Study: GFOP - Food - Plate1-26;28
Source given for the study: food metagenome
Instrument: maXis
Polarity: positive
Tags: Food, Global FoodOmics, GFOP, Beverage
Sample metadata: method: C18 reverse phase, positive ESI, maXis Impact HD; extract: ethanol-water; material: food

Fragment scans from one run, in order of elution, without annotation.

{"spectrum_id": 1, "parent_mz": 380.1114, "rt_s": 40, "mass_to_charge": [138.0653,181.0721,182.0736,199.0599,203.0550,219.0183,221.0657,237.0327,255.0401,256.0428,273.0508,274.0437,374.0923], "y": [15,100,8,4,85,5,11,4,35,4,51,7,5]}

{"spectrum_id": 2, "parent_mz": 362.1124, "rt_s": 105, "mass_to_charge": [103.0564,131.0493,132.0533,163.0768,219.0200,237.0279], "y": [16,100,8,21,7,6]}

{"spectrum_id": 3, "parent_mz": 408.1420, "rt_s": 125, "mass_to_charge": [144.0385,153.0426,166.0453,175.0507,194.0784,195.0607,195.0878,204.0624,210.0778,217.0699,218.0711,223.0670,232.0730,233.0752,235.0797,241.0770,269.0580,273.0497,287.0664,320.1068], "y": [7,10,10,8,6,4,7,16,10,55,5,7,82,5,17,100,6,4,9,27]}

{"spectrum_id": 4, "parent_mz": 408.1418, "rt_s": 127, "mass_to_charge": [138.0657,144.0382,153.0416,166.0457,175.0496,194.0796,195.0878,196.0486,204.0620,210.0761,217.0696,223.0662,232.0721,235.0806,241.0769,269.0558,273.0511,287.0668,320.1057], "y": [4,11,9,16,11,10,9,5,16,8,72,8,80,18,100,6,7,9,31]}

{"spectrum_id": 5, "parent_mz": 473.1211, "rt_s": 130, "mass_to_charge": [84.9610,102.9701,195.0902,241.0774,279.0404,287.0622,297.0509,298.0536,315.0623,316.0627], "y": [23,11,9,6,10,4,61,8,100,10]}

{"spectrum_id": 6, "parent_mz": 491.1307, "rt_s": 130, "mass_to_charge": [163.0389,195.0235,195.0871,196.0866,251.0249,267.0143,269.0334,270.0348,285.0287,295.0119,313.0224,315.0625,353.0760,443.1011], "y": [7,6,39,4,16,11,100,16,11,9,27,6,6,6]}

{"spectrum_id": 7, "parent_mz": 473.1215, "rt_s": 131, "mass_to_charge": [84.9608,102.9717,195.0870,232.0729,279.0423,283.0620,287.0685,297.0524,298.0552,315.0612,316.0638], "y": [47,9,20,5,16,5,8,61,7,100,12]}

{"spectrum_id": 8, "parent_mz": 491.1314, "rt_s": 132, "mass_to_charge": [138.0666,163.0365,195.0871,196.0951,251.0176,267.0146,269.0339,270.0336,285.0292,287.0281,297.0354,299.0090,313.0215,314.0240,315.0607,353.0808], "y": [5,5,35,7,12,5,100,7,5,5,5,7,20,4,8,6]}

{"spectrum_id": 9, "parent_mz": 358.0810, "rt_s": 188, "mass_to_charge": [119.0504,143.0039,147.0444,161.0126,170.9967,231.0182,239.0246,257.0329], "y": [26,9,100,6,6,5,6,13]}

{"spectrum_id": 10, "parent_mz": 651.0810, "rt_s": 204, "mass_to_charge": [109.0289,127.0385,153.0177,195.0861,219.0264,235.0223,245.0083,263.0187,273.0002,275.0167,291.0151,319.0064,337.0179,338.0214,379.0270,427.0231,445.0398,446.0365,463.0473,464.0520,481.0596,482.0620], "y": [7,32,35,7,6,21,11,10,7,6,5,26,100,15,10,6,25,7,30,8,61,13]}

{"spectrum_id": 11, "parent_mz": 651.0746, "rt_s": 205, "mass_to_charge": [127.0392,153.0174,195.0869,219.0266,235.0247,245.0058,263.0150,272.9983,274.0026,275.0196,291.0130,319.0070,320.0106,337.0175,338.0192,379.0276,427.0238,445.0388,463.0462,464.0506,481.0548,482.0615], "y": [24,59,16,9,23,17,14,13,9,8,11,39,8,100,19,9,15,32,34,8,49,19]}

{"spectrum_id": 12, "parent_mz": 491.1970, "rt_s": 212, "mass_to_charge": [123.0431,129.1015,131.0466,147.0446,153.0171,153.0524,158.0804,165.0530,166.0556,175.1058,207.0641,317.0985,318.1019], "y": [17,4,5,8,8,7,27,100,10,27,9,55,10]}

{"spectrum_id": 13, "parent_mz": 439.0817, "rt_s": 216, "mass_to_charge": [139.0335,163.0376,175.0354,191.0324,201.0169,219.0272,247.0216,248.0233,265.0312,266.0330], "y": [4,13,4,37,5,42,100,18,43,10]}

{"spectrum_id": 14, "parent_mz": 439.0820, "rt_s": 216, "mass_to_charge": [111.0445,120.0799,153.0162,163.0351,191.0308,192.0376,193.0491,219.0267,220.0315,247.0208,248.0259,264.9936,265.0319,266.0361], "y": [5,4,8,12,21,5,5,45,6,100,11,5,42,7]}

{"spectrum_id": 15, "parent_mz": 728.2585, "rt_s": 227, "mass_to_charge": [139.0377,147.0441,177.0523,205.0470,250.1050,251.1087,262.1046,339.0781,384.1399,554.1564,555.1646], "y": [5,7,4,17,100,12,26,4,12,12,8]}

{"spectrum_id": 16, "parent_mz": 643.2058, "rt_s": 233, "mass_to_charge": [123.0426,129.1017,149.0585,153.0166,158.0799,165.0531,166.0572,175.1061,176.1089,177.0528,178.0563,299.0882,317.0981,318.1033,469.1046,470.1089], "y": [58,7,37,22,24,71,9,71,5,30,4,25,100,18,32,9]}

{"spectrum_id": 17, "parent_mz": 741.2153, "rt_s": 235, "mass_to_charge": [123.0440,139.0402,153.0147,163.0619,287.0520,288.0570,333.0556,411.0735,571.0781], "y": [7,11,9,6,100,22,7,5,5]}

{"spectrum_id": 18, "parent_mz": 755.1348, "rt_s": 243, "mass_to_charge": [139.0370,140.0412,153.0165,181.0494,229.0469,261.0365,273.0368,285.0375,333.0622,365.0623,366.0670,367.0764,393.0576,394.0593,411.0675,435.0867,563.0798], "y": [100,6,24,4,12,9,7,4,9,54,10,11,20,6,7,14,5]}

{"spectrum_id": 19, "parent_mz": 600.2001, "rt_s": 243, "mass_to_charge": [123.0432,124.0470,147.0403,149.0582,150.0617,153.0173,165.0530,166.0575,177.0529,178.0581,299.0880,300.0901,317.0987,318.0996,469.1093,470.1090], "y": [82,6,4,40,7,17,100,9,42,7,15,5,52,10,14,7]}

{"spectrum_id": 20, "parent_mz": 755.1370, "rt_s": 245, "mass_to_charge": [139.0368,140.0408,153.0164,163.0363,229.0471,261.0356,273.0372,333.0556,337.0691,365.0604,366.0641,367.0764,393.0590,394.0578,411.0682,435.0887,436.0954,443.0597,753.1371], "y": [100,6,27,6,7,11,4,7,5,46,11,13,20,5,7,7,4,5,5]}

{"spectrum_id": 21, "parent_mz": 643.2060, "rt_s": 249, "mass_to_charge": [123.0430,124.0461,129.1019,149.0583,150.0615,153.0175,158.0797,165.0529,166.0562,175.1061,176.1085,177.0527,299.0887,300.0910,317.0986,318.1011,469.1075,470.1093], "y": [85,7,9,74,9,12,34,93,11,100,10,44,21,4,57,12,24,7]}

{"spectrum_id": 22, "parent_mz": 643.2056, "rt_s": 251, "mass_to_charge": [123.0433,124.0461,129.1017,130.0483,149.0579,150.0615,153.0156,158.0783,165.0533,166.0568,175.1060,176.1089,177.0534,178.0579,299.0882,317.0984,318.1020,469.1090,470.1119], "y": [89,7,11,4,72,4,11,25,100,11,97,7,45,8,18,48,11,16,7]}

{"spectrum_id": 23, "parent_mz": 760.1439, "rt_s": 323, "mass_to_charge": [147.0428,148.0464,169.0239,313.0641,331.0761,437.1275,477.1104,478.1150], "y": [79,12,8,5,4,4,100,24]}

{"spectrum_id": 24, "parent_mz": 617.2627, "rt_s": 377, "mass_to_charge": [176.9925,195.0001,203.0501,265.0067,283.0164,335.2547,336.2561,357.0544,375.2458,393.9665,413.9704,415.9660,437.1974,438.1984,455.2152,455.9817,471.1774,475.9901,477.9853,540.0003,558.0098,617.2625], "y": [10,7,8,21,58,34,11,8,7,16,8,8,56,18,20,16,6,14,31,70,29,100]}

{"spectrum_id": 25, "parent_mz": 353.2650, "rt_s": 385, "mass_to_charge": [93.0706,95.0852,105.0695,107.0841,109.1019,119.0856,121.1004,123.1165,131.0841,133.0997,135.1158,145.1012,147.1150,149.1318,159.1164,161.1321,163.1484,173.1324,187.1465,243.2105,261.2183,262.2202], "y": [21,34,11,22,23,19,37,13,25,13,46,22,19,47,12,17,12,20,12,12,100,16]}

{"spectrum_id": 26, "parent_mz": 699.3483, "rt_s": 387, "mass_to_charge": [261.2149,358.1645,520.2369,537.2960,558.9941,641.2500,699.3491], "y": [3,3,5,12,4,4,100]}

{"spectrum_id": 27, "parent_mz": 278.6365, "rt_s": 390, "mass_to_charge": [86.0981,104.1064,112.9911,118.9204,124.9999,131.0015,136.9301,139.0296,149.0102,154.9396,162.9460,166.0654,167.0219,172.9494,180.9563,184.0725,190.9643,198.9678,216.9758,228.9766,240.1011,258.0432], "y": [16,38,23,10,27,20,15,8,16,21,8,6,6,19,17,100,10,26,22,10,7,8]}

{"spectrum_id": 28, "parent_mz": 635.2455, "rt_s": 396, "mass_to_charge": [206.1008,337.2722,455.1918,473.1928,474.1948,475.1945,556.2988,635.2496], "y": [5,11,10,100,18,6,10,7]}

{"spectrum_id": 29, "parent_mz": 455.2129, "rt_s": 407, "mass_to_charge": [107.0867,120.9653,121.1029,176.9860,195.0029,228.9780,335.2562,336.2604,337.2624,357.2336,375.2489,437.2019,438.2044,455.2118], "y": [7,13,9,9,38,5,64,14,7,7,17,12,5,100]}

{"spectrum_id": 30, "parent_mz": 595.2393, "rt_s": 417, "mass_to_charge": [124.9915,182.9930,201.0045,264.9662,282.9784,295.1968,300.9857,302.9872,313.2049,331.2095,332.2209,339.2611,339.2898,369.2259,375.0205,387.2325,467.1972,535.2228,577.2227,595.2402], "y": [4,6,5,7,22,3,35,4,9,20,5,4,20,5,8,4,4,9,4,100]}

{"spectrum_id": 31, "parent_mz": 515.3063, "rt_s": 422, "mass_to_charge": [86.0964,104.1067,146.9823,184.0697,313.2690,334.9522,335.1921,459.2451,460.2498,478.3241], "y": [7,29,14,7,20,5,5,100,19,5]}

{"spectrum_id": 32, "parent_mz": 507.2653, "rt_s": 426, "mass_to_charge": [176.9915,195.0019,196.0048,269.0386,313.2046,313.2711,314.2771,334.3136,415.2184,433.2286,489.2462,507.2635], "y": [48,98,6,20,5,99,21,5,16,17,11,100]}

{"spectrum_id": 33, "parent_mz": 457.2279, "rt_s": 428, "mass_to_charge": [81.0695,95.0862,120.9644,195.0016,246.9869,263.2318,337.2719,338.2749,339.2800,377.2641,378.2690,439.2167,440.2276,457.2273], "y": [3,3,11,31,3,3,57,16,5,11,3,6,2,100]}

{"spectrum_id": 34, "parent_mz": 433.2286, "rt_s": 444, "mass_to_charge": [85.1021,120.9653,155.0086,176.9838,195.0009,313.2711,314.2734,353.2631,415.2219,433.2289], "y": [5,14,9,5,30,98,23,11,17,100]}

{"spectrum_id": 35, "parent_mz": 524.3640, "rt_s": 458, "mass_to_charge": [104.1064,184.0714,341.3067,524.3699], "y": [17,100,6,19]}

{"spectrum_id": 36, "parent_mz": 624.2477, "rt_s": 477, "mass_to_charge": [477.9856,540.0020,622.0241], "y": [4,10,100]}

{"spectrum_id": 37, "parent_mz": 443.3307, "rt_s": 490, "mass_to_charge": [441.3522,443.3299], "y": [13,100]}

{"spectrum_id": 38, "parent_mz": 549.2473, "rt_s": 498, "mass_to_charge": [184.0708,461.2018,493.2583,521.2541,522.2559,549.2470], "y": [3,4,5,21,16,100]}

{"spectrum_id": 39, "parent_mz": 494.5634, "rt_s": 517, "mass_to_charge": [270.3161,494.5613], "y": [5,100]}

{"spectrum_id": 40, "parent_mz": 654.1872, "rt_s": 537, "mass_to_charge": [494.1557,496.1501,539.2377,540.2444,594.1653,595.1666,596.1615,597.1705,654.1839], "y": [12,6,18,7,100,33,35,11,5]}

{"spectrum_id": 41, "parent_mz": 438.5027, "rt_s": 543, "mass_to_charge": [438.5009], "y": [100]}

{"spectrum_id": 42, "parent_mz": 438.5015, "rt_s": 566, "mass_to_charge": [214.2538,438.5011], "y": [4,100]}

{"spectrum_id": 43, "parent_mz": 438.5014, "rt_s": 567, "mass_to_charge": [242.2831,438.5013], "y": [2,100]}

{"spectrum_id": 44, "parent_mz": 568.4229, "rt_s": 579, "mass_to_charge": [119.0852,121.1002,133.1007,135.1167,143.0851,145.1009,147.1155,157.0996,159.1153,171.1154,173.1321,175.1481,183.1155,185.1324,197.1310,199.1472,209.1311,211.1473,338.2592,430.3196,476.3630,568.4268], "y": [49,32,45,30,28,100,36,42,49,39,44,28,45,44,43,26,59,38,64,42,26,50]}

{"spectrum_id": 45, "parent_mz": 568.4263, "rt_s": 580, "mass_to_charge": [105.0698,119.0851,121.1007,133.1019,135.1162,143.0850,145.1006,147.1171,157.1010,159.1170,171.1170,173.1322,175.1470,183.1172,185.1301,197.1340,209.1329,211.1468,225.1629,338.2583,476.3637,568.4280], "y": [26,54,38,47,27,47,100,35,61,59,44,53,32,38,50,42,51,43,28,46,34,51]}

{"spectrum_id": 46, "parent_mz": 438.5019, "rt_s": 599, "mass_to_charge": [174.9919,438.5011], "y": [2,100]}

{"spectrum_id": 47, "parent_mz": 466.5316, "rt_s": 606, "mass_to_charge": [464.5122,466.5317], "y": [14,100]}

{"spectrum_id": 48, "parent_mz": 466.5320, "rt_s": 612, "mass_to_charge": [464.5128,466.5320], "y": [5,100]}

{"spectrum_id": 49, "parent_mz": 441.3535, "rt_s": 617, "mass_to_charge": [438.5038,439.5052,441.3524], "y": [58,40,100]}

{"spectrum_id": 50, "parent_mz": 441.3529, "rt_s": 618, "mass_to_charge": [123.0473,438.5019,439.4999,441.3553], "y": [6,48,21,100]}

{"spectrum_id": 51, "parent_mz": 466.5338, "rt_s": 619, "mass_to_charge": [466.4514,466.5318], "y": [4,100]}

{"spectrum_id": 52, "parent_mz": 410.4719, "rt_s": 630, "mass_to_charge": [410.4712], "y": [100]}

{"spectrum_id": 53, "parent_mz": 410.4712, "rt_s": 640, "mass_to_charge": [184.0740,242.2863,410.4710], "y": [2,2,100]}

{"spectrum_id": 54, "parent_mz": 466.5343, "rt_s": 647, "mass_to_charge": [463.3037,466.5330], "y": [3,100]}

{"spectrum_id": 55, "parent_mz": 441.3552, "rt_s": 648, "mass_to_charge": [438.5050,439.5101,441.3536], "y": [11,3,100]}

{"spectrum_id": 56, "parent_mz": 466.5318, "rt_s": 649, "mass_to_charge": [466.5314], "y": [100]}

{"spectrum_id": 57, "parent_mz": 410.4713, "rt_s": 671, "mass_to_charge": [85.1040,186.2234,410.4704], "y": [2,2,100]}

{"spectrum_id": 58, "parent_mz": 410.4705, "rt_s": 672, "mass_to_charge": [115.9655,186.2210,410.4710], "y": [2,3,100]}

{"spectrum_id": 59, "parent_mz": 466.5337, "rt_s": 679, "mass_to_charge": [466.5315], "y": [100]}

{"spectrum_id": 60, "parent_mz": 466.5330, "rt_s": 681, "mass_to_charge": [242.2864,466.5327], "y": [4,100]}

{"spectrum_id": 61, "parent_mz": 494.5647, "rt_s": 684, "mass_to_charge": [242.2846,494.5648], "y": [2,100]}

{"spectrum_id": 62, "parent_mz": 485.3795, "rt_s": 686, "mass_to_charge": [483.4014,485.3777], "y": [5,100]}

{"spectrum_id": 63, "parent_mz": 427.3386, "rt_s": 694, "mass_to_charge": [424.4871,425.2871,425.4865,427.3380], "y": [8,5,7,100]}
